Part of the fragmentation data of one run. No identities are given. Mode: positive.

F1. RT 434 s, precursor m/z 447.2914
big peaks [50-100%]	447.2927
mid-size peaks [15-50%]	137.0455
small peaks [0-15%]	136.0611

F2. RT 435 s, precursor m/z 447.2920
big peaks [50-100%]	447.2929
mid-size peaks [15-50%]	137.0452
small peaks [0-15%]	136.0616

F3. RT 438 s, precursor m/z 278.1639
big peaks [50-100%]	81.0704 93.0696 95.0850 107.0857 135.1160 223.1691
mid-size peaks [15-50%]	79.0534 121.1007 158.0784

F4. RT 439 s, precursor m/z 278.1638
big peaks [50-100%]	81.0693 93.0696 95.0851 135.1165
mid-size peaks [15-50%]	107.0858 109.1005 121.1016 149.0722 163.1503 241.1792

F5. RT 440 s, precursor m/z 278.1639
big peaks [50-100%]	79.0530 81.0695 93.0697 95.0849 107.0849 135.1166 158.0769 163.1477 223.1693
mid-size peaks [15-50%]	123.1167

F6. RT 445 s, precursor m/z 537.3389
big peaks [50-100%]	279.1567
mid-size peaks [15-50%]	280.1602 281.1717
small peaks [0-15%]	282.1753

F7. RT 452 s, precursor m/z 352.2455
big peaks [50-100%]	352.2452
mid-size peaks [15-50%]	350.2299

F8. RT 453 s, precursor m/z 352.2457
big peaks [50-100%]	352.2456
small peaks [0-15%]	334.2361 350.2317

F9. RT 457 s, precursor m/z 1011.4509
big peaks [50-100%]	1011.4527
mid-size peaks [15-50%]	209.0917 226.1186 254.1130 449.2139
small peaks [0-15%]	196.1084 224.1031 236.1028 308.1605 477.2112

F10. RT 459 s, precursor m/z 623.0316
big peaks [50-100%]	368.2409 540.0065 623.0322
mid-size peaks [15-50%]	331.9537 393.9712 413.9767 455.9880 475.9945 477.9891 558.0175

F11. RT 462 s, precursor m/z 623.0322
big peaks [50-100%]	540.0059 623.0319
mid-size peaks [15-50%]	331.9536 393.9700 413.9774 415.9733 455.9888 475.9940 477.9898 558.0164

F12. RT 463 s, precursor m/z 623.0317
big peaks [50-100%]	540.0046 623.0320
mid-size peaks [15-50%]	331.9526 393.9713 413.9769 415.9721 455.9889 475.9931 477.9897 558.0148

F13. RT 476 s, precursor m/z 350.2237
big peaks [50-100%]	349.1966 350.2292

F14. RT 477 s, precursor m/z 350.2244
big peaks [50-100%]	349.1987
mid-size peaks [15-50%]	350.2012 350.2308

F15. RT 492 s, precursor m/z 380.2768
big peaks [50-100%]	380.2773
small peaks [0-15%]	166.0844

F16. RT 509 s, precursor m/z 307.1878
big peaks [50-100%]	307.1879
mid-size peaks [15-50%]	305.1719

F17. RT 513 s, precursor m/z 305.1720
big peaks [50-100%]	305.1721
small peaks [0-15%]	93.0698

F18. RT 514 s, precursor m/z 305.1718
big peaks [50-100%]	305.1722

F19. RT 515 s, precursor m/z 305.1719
big peaks [50-100%]	305.1723

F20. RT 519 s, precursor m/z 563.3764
big peaks [50-100%]	563.3752
small peaks [0-15%]	279.1584 305.1722 306.1758 307.1868

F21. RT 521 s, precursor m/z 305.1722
big peaks [50-100%]	305.1721
small peaks [0-15%]	121.0278 138.0550 151.1104 287.1662

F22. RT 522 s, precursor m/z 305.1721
big peaks [50-100%]	305.1725
small peaks [0-15%]	81.0329 95.0489 121.0277 138.0537 151.1119 287.1654

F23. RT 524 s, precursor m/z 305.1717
big peaks [50-100%]	305.1724
small peaks [0-15%]	95.0482 121.0291 151.1129

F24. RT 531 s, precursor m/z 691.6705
big peaks [50-100%]	226.0648 244.0748 606.1440 691.6690
mid-size peaks [15-50%]	76.0748 144.0662 227.0488 443.1233 515.0992 606.6457

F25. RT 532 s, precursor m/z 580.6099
big peaks [50-100%]	76.0750 167.0271 580.6086
mid-size peaks [15-50%]	185.0374 219.0582 534.0682 543.0749 543.5770 571.6019 572.1036

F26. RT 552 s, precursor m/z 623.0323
big peaks [50-100%]	540.0056 621.4182 623.0303
mid-size peaks [15-50%]	331.9543 393.9708 413.9762 455.9862 475.9952 477.9890 558.0142

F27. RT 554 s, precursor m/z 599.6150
big peaks [50-100%]	76.0751
mid-size peaks [15-50%]	168.0110 308.0161 326.0260 560.0833 560.5819 588.6104 589.1085 597.6158 598.1136

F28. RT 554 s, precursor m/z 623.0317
big peaks [50-100%]	540.0070 621.4161 623.0312
mid-size peaks [15-50%]	331.9531 393.9706 413.9774 455.9871 475.9947 477.9903 558.0177

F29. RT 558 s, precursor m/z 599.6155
big peaks [50-100%]	76.0748 168.0112
mid-size peaks [15-50%]	308.0157 326.0256 560.0837 560.5804 588.6105 589.1097 597.6152 598.1138

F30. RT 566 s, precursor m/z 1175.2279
big peaks [50-100%]	1175.2292
mid-size peaks [15-50%]	1142.2010
small peaks [0-15%]	1084.1591 1116.1863 1124.1899 1125.1952 1126.1887 1143.2034 1144.1991 1156.2131

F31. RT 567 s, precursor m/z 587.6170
big peaks [50-100%]	76.0750
mid-size peaks [15-50%]	167.0273 219.0589 307.0320 347.0622 541.0782 550.0843 550.5864 578.6118 587.6177

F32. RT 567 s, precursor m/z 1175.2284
big peaks [50-100%]	1175.2284
mid-size peaks [15-50%]	1142.1997
small peaks [0-15%]	1084.1594 1124.1881 1125.1902 1126.1901 1143.2039 1144.1991 1156.2161 1157.2181

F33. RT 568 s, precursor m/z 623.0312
big peaks [50-100%]	540.0065 623.0309
mid-size peaks [15-50%]	331.9541 393.9716 413.9784 455.9864 475.9931 477.9893 558.0178
small peaks [0-15%]	351.9601

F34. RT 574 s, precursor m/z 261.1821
big peaks [50-100%]	261.1819
small peaks [0-15%]	259.1286

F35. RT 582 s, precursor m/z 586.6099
big peaks [50-100%]	74.0594 550.0816
mid-size peaks [15-50%]	167.0270 307.0315 521.0607 541.0767 541.5779 542.0753 550.5831 551.0814

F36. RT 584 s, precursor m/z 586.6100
big peaks [50-100%]	74.0594 550.0833 550.5838
mid-size peaks [15-50%]	167.0271 185.0380 521.0615 541.0771 541.5784 542.0784 551.0818

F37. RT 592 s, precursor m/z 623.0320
big peaks [50-100%]	540.0065 623.0312
mid-size peaks [15-50%]	283.2633 331.9538 393.9699 413.9760 455.9865 475.9926 477.9904 558.0178

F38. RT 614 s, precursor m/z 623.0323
big peaks [50-100%]	540.0055 623.0302
mid-size peaks [15-50%]	331.9533 393.9705 413.9770 415.9747 455.9856 475.9933 477.9898 558.0162

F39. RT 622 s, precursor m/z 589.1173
big peaks [50-100%]	76.0750 166.0323 239.0848 551.5831 589.1166
mid-size peaks [15-50%]	184.0422 368.0750 552.0856 580.1110 580.6136

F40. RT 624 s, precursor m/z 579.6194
big peaks [50-100%]	76.0750 166.0321 184.0439
mid-size peaks [15-50%]	167.0282 185.0382 542.0859 542.5870 543.0858 570.6149 579.6191

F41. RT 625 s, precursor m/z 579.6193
big peaks [50-100%]	76.0750 166.0322 184.0433
mid-size peaks [15-50%]	167.0279 185.0402 542.0844 542.5865 543.0834 570.6146 579.6203

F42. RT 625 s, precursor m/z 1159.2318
big peaks [50-100%]	1159.2339
mid-size peaks [15-50%]	1126.2057 1127.2075 1128.2048
small peaks [0-15%]	1051.1322 1052.1372 1098.2122 1108.1984 1109.1945 1129.2068

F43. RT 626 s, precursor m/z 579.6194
big peaks [50-100%]	76.0752 166.0320 184.0433
mid-size peaks [15-50%]	167.0282 542.0858 542.5876 570.6138 579.6187
small peaks [0-15%]	185.0403 543.0862

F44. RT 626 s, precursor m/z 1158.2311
big peaks [50-100%]	1158.2313
mid-size peaks [15-50%]	1126.2057
small peaks [0-15%]	1051.1346 1052.1423 1098.2128 1099.2130 1108.1965 1127.2072 1128.2052 1129.2046

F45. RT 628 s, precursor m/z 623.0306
big peaks [50-100%]	540.0054 623.0325
mid-size peaks [15-50%]	331.9540 351.9611 393.9709 413.9766 455.9889 475.9941 477.9899 558.0178

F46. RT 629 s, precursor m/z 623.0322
big peaks [50-100%]	540.0071 623.0309
mid-size peaks [15-50%]	331.9542 393.9714 413.9783 415.9722 455.9878 475.9943 477.9893 558.0160

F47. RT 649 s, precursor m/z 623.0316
big peaks [50-100%]	540.0067 623.0309
mid-size peaks [15-50%]	331.9533 393.9702 413.9773 415.9727 455.9858 475.9962 477.9878 558.0174

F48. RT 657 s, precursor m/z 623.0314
big peaks [50-100%]	540.0062 623.0323
mid-size peaks [15-50%]	331.9538 393.9702 413.9768 415.9756 455.9855 475.9937 477.9880 558.0166

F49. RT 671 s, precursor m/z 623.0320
big peaks [50-100%]	393.9711 477.9910 540.0073 623.0325
mid-size peaks [15-50%]	289.9435 331.9540 413.9764 455.9879 475.9951 558.0170

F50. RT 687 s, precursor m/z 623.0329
big peaks [50-100%]	540.0063 623.0317
mid-size peaks [15-50%]	331.9544 393.9707 413.9769 455.9872 475.9954 477.9887 558.0166
small peaks [0-15%]	351.9590

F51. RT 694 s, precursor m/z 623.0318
big peaks [50-100%]	540.0067 623.0316
mid-size peaks [15-50%]	331.9524 393.9714 413.9777 415.9726 455.9888 475.9947 477.9891 558.0134

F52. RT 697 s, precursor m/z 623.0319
big peaks [50-100%]	540.0055 623.0311
mid-size peaks [15-50%]	331.9536 393.9709 413.9794 415.9710 455.9867 475.9938 477.9895 558.0173

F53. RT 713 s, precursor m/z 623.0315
big peaks [50-100%]	540.0058 623.0303
mid-size peaks [15-50%]	289.9416 331.9526 393.9706 413.9767 455.9871 475.9924 477.9911 558.0164

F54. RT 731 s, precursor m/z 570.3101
big peaks [50-100%]	570.3068
mid-size peaks [15-50%]	105.0699
small peaks [0-15%]	89.0597

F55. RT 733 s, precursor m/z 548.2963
big peaks [50-100%]	548.2950
mid-size peaks [15-50%]	105.0695
small peaks [0-15%]	89.0592

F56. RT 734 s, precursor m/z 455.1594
big peaks [50-100%]	455.1589
small peaks [0-15%]	119.0860 135.0805

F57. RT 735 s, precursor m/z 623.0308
big peaks [50-100%]	540.0066 623.0317
mid-size peaks [15-50%]	331.9534 393.9689 413.9763 415.9713 455.9864 475.9948 477.9900 558.0178

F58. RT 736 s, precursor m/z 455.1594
big peaks [50-100%]	455.1591
small peaks [0-15%]	107.0853 119.0849 135.0808

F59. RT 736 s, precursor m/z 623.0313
big peaks [50-100%]	540.0062 623.0314
mid-size peaks [15-50%]	331.9531 393.9726 413.9776 415.9731 455.9865 475.9938 477.9919 558.0179

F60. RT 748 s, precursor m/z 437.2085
big peaks [50-100%]	307.1378 437.2073
mid-size peaks [15-50%]	195.0120 204.9803 261.0433 279.0541 279.1064 297.0647 298.1321
small peaks [0-15%]	235.0640

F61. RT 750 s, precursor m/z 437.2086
big peaks [50-100%]	307.1376 437.2078
mid-size peaks [15-50%]	195.0125 204.9803 222.9915 261.0437 279.0541 279.1056 297.0649 298.1324

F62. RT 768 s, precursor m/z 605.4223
big peaks [50-100%]	605.4227
mid-size peaks [15-50%]	301.1419
small peaks [0-15%]	302.1451

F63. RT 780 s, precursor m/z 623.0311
big peaks [50-100%]	323.2557 540.0071 623.0321
mid-size peaks [15-50%]	324.2594 325.2350 393.9708 455.9871 475.9927 477.9909 558.0172

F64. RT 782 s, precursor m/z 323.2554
big peaks [50-100%]	323.2549

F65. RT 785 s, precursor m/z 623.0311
big peaks [50-100%]	540.0063 623.0314
mid-size peaks [15-50%]	323.2557 331.9519 393.9706 413.9774 455.9873 475.9942 477.9918 558.0170

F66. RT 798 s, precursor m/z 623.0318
big peaks [50-100%]	540.0055 623.0309
mid-size peaks [15-50%]	331.9540 393.9713 413.9770 455.9887 475.9930 477.9889 558.0154
small peaks [0-15%]	289.9419

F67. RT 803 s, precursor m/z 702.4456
big peaks [50-100%]	702.4451
small peaks [0-15%]	133.0858

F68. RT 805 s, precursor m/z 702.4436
big peaks [50-100%]	702.4425
small peaks [0-15%]	89.0600

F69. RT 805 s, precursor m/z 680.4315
big peaks [50-100%]	680.4294
small peaks [0-15%]	89.0593 133.0861 351.2512

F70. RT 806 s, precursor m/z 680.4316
big peaks [50-100%]	680.4293
small peaks [0-15%]	89.0590 133.0848

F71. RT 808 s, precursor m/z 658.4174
big peaks [50-100%]	658.4176
mid-size peaks [15-50%]	339.2506 340.2538
small peaks [0-15%]	89.0595 133.0852 341.2567 343.2215

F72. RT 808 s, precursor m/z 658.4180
big peaks [50-100%]	658.4182
small peaks [0-15%]	89.0586 133.0854 339.2510 340.2529 343.2208

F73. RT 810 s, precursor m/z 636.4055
big peaks [50-100%]	636.4043
mid-size peaks [15-50%]	321.2406
small peaks [0-15%]	89.0584 133.0857 337.2047

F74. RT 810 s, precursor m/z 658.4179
big peaks [50-100%]	658.4174
small peaks [0-15%]	133.0851 339.2514

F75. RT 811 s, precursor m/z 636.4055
big peaks [50-100%]	636.4037
small peaks [0-15%]	89.0585 321.2401

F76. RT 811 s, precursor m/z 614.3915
big peaks [50-100%]	614.3906
small peaks [0-15%]	89.0593 133.0856 301.1402

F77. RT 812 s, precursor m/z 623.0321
big peaks [50-100%]	540.0057 623.0319
mid-size peaks [15-50%]	331.9541 393.9705 413.9766 415.9734 455.9870 475.9950 477.9897 558.0182

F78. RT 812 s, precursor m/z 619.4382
big peaks [50-100%]	619.4384
small peaks [0-15%]	105.0697 301.1412 321.2387 393.9686 413.9752 475.9951 477.9878 540.0070

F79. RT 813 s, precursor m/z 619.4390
big peaks [50-100%]	619.4388
small peaks [0-15%]	105.0691 301.1421 321.2415 393.9706 475.9930 477.9907 540.0052 558.0132

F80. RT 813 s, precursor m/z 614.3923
big peaks [50-100%]	614.3917
small peaks [0-15%]	89.0592 133.0851

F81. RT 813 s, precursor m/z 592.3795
big peaks [50-100%]	592.3788
small peaks [0-15%]	89.0597 133.0852

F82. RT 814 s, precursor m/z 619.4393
big peaks [50-100%]	619.4385
small peaks [0-15%]	105.0694 301.1409 302.1457 339.2502 393.9695 477.9908 540.0074

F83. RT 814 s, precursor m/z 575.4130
big peaks [50-100%]	575.4128
small peaks [0-15%]	105.0694

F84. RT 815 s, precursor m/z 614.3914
big peaks [50-100%]	614.3918
small peaks [0-15%]	89.0595 133.0858 301.1416

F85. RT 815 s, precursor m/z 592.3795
big peaks [50-100%]	592.3791
small peaks [0-15%]	89.0598 133.0862

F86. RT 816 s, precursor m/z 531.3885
big peaks [50-100%]	513.3789 531.3850
mid-size peaks [15-50%]	514.3812
small peaks [0-15%]	291.1431 303.1443

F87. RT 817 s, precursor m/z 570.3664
big peaks [50-100%]	570.3649
small peaks [0-15%]	89.0589

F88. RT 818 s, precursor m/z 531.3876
big peaks [50-100%]	531.3857
mid-size peaks [15-50%]	513.3794
small peaks [0-15%]	105.0692 291.1465 303.1451 349.1822 514.3823 515.3843

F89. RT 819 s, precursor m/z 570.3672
big peaks [50-100%]	570.3652
small peaks [0-15%]	133.0856

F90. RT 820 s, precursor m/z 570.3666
big peaks [50-100%]	570.3654
small peaks [0-15%]	89.0590

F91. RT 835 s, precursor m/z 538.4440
big peaks [50-100%]	351.3231 377.3381 538.4429
mid-size peaks [15-50%]	417.3697 491.4423
small peaks [0-15%]	83.0847 352.3267 378.3422 418.3730 492.4469

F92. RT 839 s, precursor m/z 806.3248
big peaks [50-100%]	806.3241
small peaks [0-15%]	281.0992 367.1369 803.8150

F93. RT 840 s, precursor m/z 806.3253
big peaks [50-100%]	806.3234
small peaks [0-15%]	281.1010 299.1094 367.1360 453.1729

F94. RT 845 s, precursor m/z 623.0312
big peaks [50-100%]	540.0056 623.0321
mid-size peaks [15-50%]	331.9536 393.9713 413.9760 455.9883 475.9936 477.9898 558.0163
small peaks [0-15%]	415.9715

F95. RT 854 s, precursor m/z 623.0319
big peaks [50-100%]	540.0059 623.0335
mid-size peaks [15-50%]	289.9421 331.9538 393.9709 413.9768 455.9898 475.9945 477.9896 558.0153

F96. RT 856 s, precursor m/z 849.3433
big peaks [50-100%]	849.3428
small peaks [0-15%]	367.1365 846.8367

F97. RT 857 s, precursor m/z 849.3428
big peaks [50-100%]	849.3414

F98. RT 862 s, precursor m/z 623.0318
big peaks [50-100%]	540.0066 623.0307
mid-size peaks [15-50%]	331.9548 351.9626 393.9708 455.9883 475.9946 477.9909 558.0139 621.3967

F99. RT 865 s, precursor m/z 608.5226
big peaks [50-100%]	353.2660
mid-size peaks [15-50%]	278.2453 354.2695
small peaks [0-15%]	279.2495

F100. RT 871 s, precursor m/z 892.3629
big peaks [50-100%]	892.3617
small peaks [0-15%]	155.0694 367.1368 385.1478 453.1731 471.1836 539.2092 625.2519 889.8557

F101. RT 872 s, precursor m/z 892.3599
big peaks [50-100%]	892.3606
small peaks [0-15%]	155.0695 281.0980 367.1352 453.1725 471.1867 539.2133 889.3557 889.8557 890.3578

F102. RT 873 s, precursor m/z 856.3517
big peaks [50-100%]	856.3497
small peaks [0-15%]	239.2367 313.2731 523.3831

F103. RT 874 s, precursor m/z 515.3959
big peaks [50-100%]	350.2574
mid-size peaks [15-50%]	112.0274 131.0014 223.0489 231.1430 350.7589 387.2422 515.3951
small peaks [0-15%]	295.1933 313.2057

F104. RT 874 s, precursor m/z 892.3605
big peaks [50-100%]	892.3607
small peaks [0-15%]	155.0713

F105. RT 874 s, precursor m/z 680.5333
big peaks [50-100%]	353.2659
mid-size peaks [15-50%]	350.2579 354.2693
small peaks [0-15%]	231.1428 350.7596 351.2604 515.3948 515.8973 516.3975

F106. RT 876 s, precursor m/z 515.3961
big peaks [50-100%]	350.2578
mid-size peaks [15-50%]	112.0280 131.0017 223.0491 231.1436 295.1945 313.2061 350.7586 387.2419 515.3959

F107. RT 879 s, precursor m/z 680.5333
big peaks [50-100%]	353.2662
mid-size peaks [15-50%]	350.2580 354.2696
small peaks [0-15%]	231.1427 350.7597 351.2606 515.3959 515.8980 516.3995

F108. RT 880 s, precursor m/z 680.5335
big peaks [50-100%]	353.2661
mid-size peaks [15-50%]	350.2580 354.2696
small peaks [0-15%]	231.1429 350.7595 515.3958 515.8972 516.3976

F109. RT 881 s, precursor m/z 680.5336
big peaks [50-100%]	353.2662
mid-size peaks [15-50%]	350.2575 354.2702
small peaks [0-15%]	231.1425 350.7595 515.3956 515.8979 516.3983

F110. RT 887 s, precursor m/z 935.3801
big peaks [50-100%]	935.3799
small peaks [0-15%]	155.0698 367.1351 385.1458 453.1734 471.1841 539.2147 932.3707 932.8787 933.3807

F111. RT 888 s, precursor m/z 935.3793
big peaks [50-100%]	935.3776
small peaks [0-15%]	155.0699 367.1348 385.1465 453.1747 539.2082 625.2443 932.3687 932.8760 933.3818

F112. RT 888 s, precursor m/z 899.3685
big peaks [50-100%]	899.3686
small peaks [0-15%]	287.1955

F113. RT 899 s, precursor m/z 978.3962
big peaks [50-100%]	978.3981
small peaks [0-15%]	155.0689

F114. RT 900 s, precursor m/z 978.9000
big peaks [50-100%]	978.8992
small peaks [0-15%]	155.0690 367.1370 975.9021

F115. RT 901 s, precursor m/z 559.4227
big peaks [50-100%]	541.4105
mid-size peaks [15-50%]	542.4127
small peaks [0-15%]	291.1470 303.1454

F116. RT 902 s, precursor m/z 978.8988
big peaks [50-100%]	978.8986
small peaks [0-15%]	155.0702 471.1852

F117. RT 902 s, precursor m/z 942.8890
big peaks [50-100%]	942.3860 942.8876 943.3887

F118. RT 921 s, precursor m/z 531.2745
big peaks [50-100%]	119.0851
small peaks [0-15%]	120.0886 133.0649 263.1295 531.2721

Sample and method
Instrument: impact II
Run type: blank
Method: positive mode, impact II
Project: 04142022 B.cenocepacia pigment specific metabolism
